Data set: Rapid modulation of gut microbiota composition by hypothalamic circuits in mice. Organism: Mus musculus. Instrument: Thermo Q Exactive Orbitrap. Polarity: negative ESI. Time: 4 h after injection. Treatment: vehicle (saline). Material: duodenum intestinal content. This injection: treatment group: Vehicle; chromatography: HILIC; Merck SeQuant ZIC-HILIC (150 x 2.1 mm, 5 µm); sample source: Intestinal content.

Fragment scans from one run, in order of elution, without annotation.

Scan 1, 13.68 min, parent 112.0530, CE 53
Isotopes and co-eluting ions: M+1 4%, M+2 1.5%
peak_list <- data.frame(mass = c(68.9958, 84.9669),
  intensity = c(999, 20))

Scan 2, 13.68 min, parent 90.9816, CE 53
peak_list <- data.frame(mass = c(50.1338, 55.7049, 55.7585, 66.3854, 69.6781, 74.3692, 78.8258, 87.6501),
  intensity = c(725, 808, 983, 890, 999, 825, 870, 835))

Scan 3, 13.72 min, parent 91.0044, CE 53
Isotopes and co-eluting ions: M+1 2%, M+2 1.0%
peak_list <- data.frame(mass = c(66.2697),
  intensity = c(999))

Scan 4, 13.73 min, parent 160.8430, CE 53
peak_list <- data.frame(mass = c(72.9679, 92.1173, 99.9540, 160.8432),
  intensity = c(131, 148, 134, 999))

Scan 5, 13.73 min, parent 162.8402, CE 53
peak_list <- data.frame(mass = c(56.8646, 61.6422, 64.7061, 67.7145, 86.4686, 86.8359, 91.3561, 110.1706, 152.5300, 162.8403),
  intensity = c(131, 156, 125, 110, 133, 144, 128, 167, 164, 999))

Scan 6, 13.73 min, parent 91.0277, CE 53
peak_list <- data.frame(mass = c(53.5331, 62.3579, 65.6395),
  intensity = c(979, 999, 874))

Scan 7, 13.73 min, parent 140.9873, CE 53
peak_list <- data.frame(mass = c(75.0786, 91.9890, 91.9941, 107.0756),
  intensity = c(515, 999, 704, 610))

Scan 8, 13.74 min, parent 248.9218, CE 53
peak_list <- data.frame(mass = c(54.0673, 63.9879, 91.9920, 99.9267, 129.1691, 137.9067, 145.9170),
  intensity = c(300, 369, 741, 999, 387, 425, 377))

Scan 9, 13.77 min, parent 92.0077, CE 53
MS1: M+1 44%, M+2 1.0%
peak_list <- data.frame(mass = c(50.1937, 51.6664, 52.3484, 55.2630, 55.8526, 67.5429),
  intensity = c(662, 999, 829, 883, 921, 964))

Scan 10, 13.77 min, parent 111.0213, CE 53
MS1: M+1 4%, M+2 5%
peak_list <- data.frame(mass = c(52.9915, 62.9617, 75.8989, 78.9594, 91.9914, 103.1005, 111.0213),
  intensity = c(51, 45, 65, 441, 157, 63, 999))

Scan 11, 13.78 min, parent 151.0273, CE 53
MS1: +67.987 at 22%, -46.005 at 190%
peak_list <- data.frame(mass = c(73.8288, 77.2397, 85.7703, 91.6737, 91.9915, 108.0219, 133.1853, 151.0274),
  intensity = c(394, 360, 428, 429, 999, 829, 389, 781))

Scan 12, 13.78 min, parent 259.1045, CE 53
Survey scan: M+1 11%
peak_list <- data.frame(mass = c(52.3464, 55.0021, 63.4676, 71.0240, 86.6891, 235.0588),
  intensity = c(840, 938, 884, 960, 990, 999))

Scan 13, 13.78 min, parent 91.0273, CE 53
peak_list <- data.frame(mass = c(56.4225, 61.7092, 70.0044, 81.4099),
  intensity = c(773, 880, 999, 935))

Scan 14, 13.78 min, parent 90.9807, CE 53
peak_list <- data.frame(mass = c(55.4134, 58.6385, 59.3367, 85.4264),
  intensity = c(751, 981, 930, 999))

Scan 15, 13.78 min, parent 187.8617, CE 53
peak_list <- data.frame(mass = c(61.9883, 98.0681, 141.8698, 159.8801),
  intensity = c(999, 201, 542, 366))

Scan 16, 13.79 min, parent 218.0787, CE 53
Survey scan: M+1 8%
peak_list <- data.frame(mass = c(53.9875, 91.9924, 113.0371, 134.1010, 180.0243, 207.1839),
  intensity = c(438, 999, 619, 722, 587, 632))

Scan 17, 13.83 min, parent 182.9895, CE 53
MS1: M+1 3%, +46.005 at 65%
peak_list <- data.frame(mass = c(68.9958, 112.9871),
  intensity = c(999, 245))

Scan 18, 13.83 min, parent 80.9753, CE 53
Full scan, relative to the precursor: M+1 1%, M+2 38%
peak_list <- data.frame(mass = c(55.7565, 57.0007, 61.6109, 78.7894),
  intensity = c(973, 933, 950, 999))

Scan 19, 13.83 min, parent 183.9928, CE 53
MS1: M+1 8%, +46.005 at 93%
peak_list <- data.frame(mass = c(68.9959, 69.9993, 77.9948, 91.9890, 113.9902),
  intensity = c(999, 527, 100, 288, 272))

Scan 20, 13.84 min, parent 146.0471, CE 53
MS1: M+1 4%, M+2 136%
peak_list <- data.frame(mass = c(51.9051, 61.9884, 91.9920, 98.0890, 102.0575),
  intensity = c(582, 731, 999, 659, 794))

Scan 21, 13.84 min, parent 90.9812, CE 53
peak_list <- data.frame(mass = c(51.4523, 54.9627, 69.1885, 86.8506),
  intensity = c(826, 759, 999, 936))

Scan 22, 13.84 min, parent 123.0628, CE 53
peak_list <- data.frame(mass = c(58.5404, 64.8824, 77.0288, 87.4737, 91.9898, 92.1753),
  intensity = c(822, 865, 920, 899, 977, 999))

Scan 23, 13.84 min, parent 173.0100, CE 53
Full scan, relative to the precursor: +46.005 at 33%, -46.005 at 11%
peak_list <- data.frame(mass = c(53.4642, 59.6616, 64.5240, 71.5620, 74.4079, 91.9932, 124.9903, 154.9489),
  intensity = c(604, 592, 786, 726, 598, 999, 796, 959))

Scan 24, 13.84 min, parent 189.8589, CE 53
peak_list <- data.frame(mass = c(61.9884, 77.8985, 91.9901, 92.0413, 143.8666, 161.8762),
  intensity = c(999, 212, 314, 221, 409, 399))

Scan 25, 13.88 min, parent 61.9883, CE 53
peak_list <- data.frame(mass = c(61.9883),
  intensity = c(999))

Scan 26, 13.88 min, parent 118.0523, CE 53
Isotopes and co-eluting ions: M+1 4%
peak_list <- data.frame(mass = c(72.0093, 74.0250, 74.0332, 98.0209, 118.0526),
  intensity = c(618, 999, 205, 124, 312))

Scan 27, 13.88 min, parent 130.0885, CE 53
peak_list <- data.frame(mass = c(61.9884, 88.0411, 91.9908, 109.1221, 130.0887),
  intensity = c(999, 162, 93, 89, 401))

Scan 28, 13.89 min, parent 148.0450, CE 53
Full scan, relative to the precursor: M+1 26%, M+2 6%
peak_list <- data.frame(mass = c(56.9180, 71.8543, 72.6649, 91.9908, 116.0006),
  intensity = c(385, 377, 414, 999, 424))

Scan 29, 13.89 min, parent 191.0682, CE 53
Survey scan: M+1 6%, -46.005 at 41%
peak_list <- data.frame(mass = c(58.9591, 74.0249, 87.9261, 91.9924, 102.9498, 131.0473, 146.9400, 191.0677),
  intensity = c(355, 999, 652, 499, 387, 883, 471, 489))

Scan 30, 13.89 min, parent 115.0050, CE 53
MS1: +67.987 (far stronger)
peak_list <- data.frame(mass = c(57.0341, 85.0238, 91.9879, 91.9930),
  intensity = c(380, 490, 637, 999))

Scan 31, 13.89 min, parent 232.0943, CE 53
peak_list <- data.frame(mass = c(73.0410, 99.9268, 115.9219, 134.3121, 143.4773, 164.2813),
  intensity = c(469, 999, 239, 114, 137, 124))

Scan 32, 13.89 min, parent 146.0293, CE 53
peak_list <- data.frame(mass = c(61.9272, 61.9883, 91.9935, 106.0248),
  intensity = c(719, 807, 999, 901))

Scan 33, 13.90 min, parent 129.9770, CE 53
peak_list <- data.frame(mass = c(61.9884, 67.0648, 88.0412, 88.9571, 124.0721),
  intensity = c(999, 100, 160, 114, 126))

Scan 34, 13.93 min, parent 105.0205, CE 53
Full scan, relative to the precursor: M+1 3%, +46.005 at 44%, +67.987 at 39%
peak_list <- data.frame(mass = c(59.0139, 72.9935, 75.0094, 105.0204),
  intensity = c(931, 333, 200, 999))

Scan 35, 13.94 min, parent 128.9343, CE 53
peak_list <- data.frame(mass = c(56.0095, 84.9438, 91.9929),
  intensity = c(178, 999, 311))

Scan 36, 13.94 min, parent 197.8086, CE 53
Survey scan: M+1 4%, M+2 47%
peak_list <- data.frame(mass = c(61.2428, 61.9884, 70.2305, 85.8268, 91.9937, 153.6653, 161.7588, 162.8410),
  intensity = c(480, 880, 541, 636, 909, 614, 614, 999))

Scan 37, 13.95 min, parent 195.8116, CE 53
peak_list <- data.frame(mass = c(91.9880, 91.9931, 160.8438, 195.8098),
  intensity = c(358, 588, 999, 353))

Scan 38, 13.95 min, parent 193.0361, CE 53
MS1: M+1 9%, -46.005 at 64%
peak_list <- data.frame(mass = c(91.9893, 91.9943, 96.9908, 190.8428),
  intensity = c(999, 536, 450, 509))

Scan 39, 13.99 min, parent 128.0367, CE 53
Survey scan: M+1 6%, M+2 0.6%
peak_list <- data.frame(mass = c(55.7804, 76.2328, 82.0303, 128.0368),
  intensity = c(41, 51, 46, 999))

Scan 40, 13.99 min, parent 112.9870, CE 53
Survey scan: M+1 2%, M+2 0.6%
peak_list <- data.frame(mass = c(68.9958, 112.9870),
  intensity = c(999, 51))

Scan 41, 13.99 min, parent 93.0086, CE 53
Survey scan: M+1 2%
peak_list <- data.frame(mass = c(50.9826, 59.9887, 93.0107),
  intensity = c(703, 771, 999))

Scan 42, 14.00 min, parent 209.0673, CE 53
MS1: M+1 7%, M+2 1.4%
peak_list <- data.frame(mass = c(56.0222, 60.0750, 115.0099, 184.1071, 195.0611),
  intensity = c(705, 894, 987, 999, 982))

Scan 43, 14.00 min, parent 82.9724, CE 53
peak_list <- data.frame(mass = c(50.8977, 61.0194),
  intensity = c(852, 999))

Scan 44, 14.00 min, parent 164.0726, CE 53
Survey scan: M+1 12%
peak_list <- data.frame(mass = c(50.5232, 53.6705, 91.9929, 103.5839, 109.2090, 119.3596, 147.0466, 161.0088),
  intensity = c(572, 583, 999, 644, 786, 679, 883, 659))

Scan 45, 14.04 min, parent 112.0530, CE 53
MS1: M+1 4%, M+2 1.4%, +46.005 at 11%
peak_list <- data.frame(mass = c(69.0097, 83.0257, 96.0705, 112.0532),
  intensity = c(12, 12, 10, 999))

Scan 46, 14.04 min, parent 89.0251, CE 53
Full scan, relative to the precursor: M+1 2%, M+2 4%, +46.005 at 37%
peak_list <- data.frame(mass = c(67.6906, 71.0140, 72.9934, 89.0251),
  intensity = c(18, 37, 17, 999))

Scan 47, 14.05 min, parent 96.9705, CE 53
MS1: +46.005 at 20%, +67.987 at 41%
peak_list <- data.frame(mass = c(78.9595, 79.9577, 96.9706),
  intensity = c(999, 59, 102))

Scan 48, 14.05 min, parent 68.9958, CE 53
peak_list <- data.frame(mass = c(50.1138, 55.6062, 56.0624, 56.0679, 57.7834),
  intensity = c(690, 743, 760, 775, 999))

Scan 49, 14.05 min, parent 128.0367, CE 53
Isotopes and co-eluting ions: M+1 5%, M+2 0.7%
peak_list <- data.frame(mass = c(84.9438, 91.8818, 107.1280, 116.9831),
  intensity = c(999, 254, 239, 218))

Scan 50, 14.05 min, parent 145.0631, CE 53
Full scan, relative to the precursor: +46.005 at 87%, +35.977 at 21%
peak_list <- data.frame(mass = c(50.8550, 52.5863, 63.8126, 67.1952, 95.0894, 101.2937, 112.5465),
  intensity = c(737, 861, 981, 954, 999, 981, 920))

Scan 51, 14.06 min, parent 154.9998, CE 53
peak_list <- data.frame(mass = c(50.7649, 53.8414, 54.5757, 55.0190, 57.6272, 67.9650, 73.2827, 79.3282, 91.9922),
  intensity = c(459, 441, 529, 999, 491, 631, 557, 559, 841))

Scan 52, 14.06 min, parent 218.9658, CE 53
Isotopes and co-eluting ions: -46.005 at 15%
peak_list <- data.frame(mass = c(67.0216, 68.9961, 75.8742, 91.9940, 147.9293, 154.9486),
  intensity = c(276, 671, 293, 322, 424, 999))

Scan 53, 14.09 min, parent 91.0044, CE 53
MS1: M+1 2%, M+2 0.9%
peak_list <- data.frame(mass = c(50.9439, 56.3237, 66.7218, 74.2789),
  intensity = c(812, 837, 848, 999))

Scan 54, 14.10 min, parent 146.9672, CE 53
peak_list <- data.frame(mass = c(61.9883),
  intensity = c(999))

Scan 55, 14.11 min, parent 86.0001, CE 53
peak_list <- data.frame(mass = c(50.0983, 53.5908, 61.6549, 62.0469, 72.7354, 77.4944, 86.0001),
  intensity = c(258, 216, 250, 255, 243, 290, 999))

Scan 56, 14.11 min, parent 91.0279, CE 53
peak_list <- data.frame(mass = c(58.7615, 62.6228, 80.2996, 88.0494, 88.3432),
  intensity = c(929, 849, 903, 999, 941))

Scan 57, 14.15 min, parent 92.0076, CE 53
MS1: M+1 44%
peak_list <- data.frame(mass = c(58.6085, 64.6852, 70.3604, 80.5520, 83.7446),
  intensity = c(676, 847, 799, 753, 999))

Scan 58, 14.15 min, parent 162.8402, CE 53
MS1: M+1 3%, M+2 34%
peak_list <- data.frame(mass = c(61.9885, 82.0323, 111.0328, 162.8405),
  intensity = c(92, 55, 66, 999))

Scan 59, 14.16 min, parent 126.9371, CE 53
peak_list <- data.frame(mass = c(63.9339, 71.3862, 82.9466, 91.9920, 99.7685),
  intensity = c(132, 139, 999, 206, 132))

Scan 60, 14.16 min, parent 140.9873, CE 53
peak_list <- data.frame(mass = c(89.7473, 91.9922, 92.2765, 101.1700),
  intensity = c(559, 999, 545, 513))
